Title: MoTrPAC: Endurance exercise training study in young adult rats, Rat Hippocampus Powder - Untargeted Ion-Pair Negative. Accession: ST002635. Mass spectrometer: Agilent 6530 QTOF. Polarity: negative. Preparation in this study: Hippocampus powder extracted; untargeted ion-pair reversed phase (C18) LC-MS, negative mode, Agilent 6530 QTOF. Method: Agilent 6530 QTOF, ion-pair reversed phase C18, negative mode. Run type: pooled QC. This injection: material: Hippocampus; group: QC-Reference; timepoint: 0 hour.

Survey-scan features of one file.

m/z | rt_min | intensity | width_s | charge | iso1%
1120.072 | 14.07 | 1.1e3 | 5 | - | -
1126.077 | 14.07 | 9.7e2 | 7 | - | -
916.047 | 14.07 | 9.3e2 | 15 | - | -
825.021 | 14.07 | 8.5e2 | 6 | - | -
1072.064 | 14.07 | 8.1e2 | 8 | - | -
1085.047 | 14.09 | 2.0e3 | 13 | - | -
1165.054 | 14.09 | 1.7e3 | 16 | 1 | 66
1101.048 | 14.09 | 1.7e3 | 5 | - | -
919.027 | 14.09 | 1.5e3 | 20 | - | -
1021.050 | 14.09 | 1.4e3 | 21 | - | -
1015.041 | 14.09 | 1.3e3 | 11 | - | -
1047.048 | 14.09 | 1.1e3 | 7 | - | -
1059.051 | 14.09 | 1.1e3 | 8 | - | -
979.046 | 14.09 | 1.1e3 | 6 | - | -
955.040 | 14.09 | 1.0e3 | 6 | - | -
961.036 | 14.09 | 1.0e3 | 10 | - | -
862.035 | 14.09 | 9.7e2 | 9 | - | -
927.047 | 14.09 | 9.4e2 | 9 | - | -
944.057 | 14.09 | 9.3e2 | 15 | - | -
932.055 | 14.09 | 8.2e2 | 7 | - | -
791.046 | 14.09 | 7.6e2 | 5 | - | -
472.258 | 14.10 | 1.8e3 | 23 | - | -
1103.047 | 14.10 | 1.6e3 | 18 | - | -
1096.071 | 14.10 | 1.4e3 | 12 | - | -
1170.075 | 14.10 | 1.4e3 | 12 | - | -
1075.044 | 14.10 | 1.3e3 | 17 | - | -
1031.042 | 14.10 | 1.3e3 | 18 | - | -
999.045 | 14.10 | 1.3e3 | 7 | - | -
544.276 | 14.10 | 1.2e3 | 10 | - | -
1140.090 | 14.10 | 1.1e3 | 5 | - | -
992.052 | 14.10 | 1.1e3 | 11 | - | -
965.040 | 14.10 | 1.0e3 | 12 | - | -
912.055 | 14.10 | 1.0e3 | 7 | - | -
680.971 | 14.10 | 9.5e2 | 9 | - | -
959.042 | 14.10 | 8.0e2 | 7 | - | -
858.057 | 14.10 | 6.8e2 | 6 | - | -
924.038 | 14.12 | 9.4e2 | 9 | - | -
912.030 | 14.12 | 8.4e2 | 10 | - | -
391.288 | 14.14 | 2.6e3 | 29 | - | -
1109.048 | 14.14 | 1.8e3 | 15 | - | -
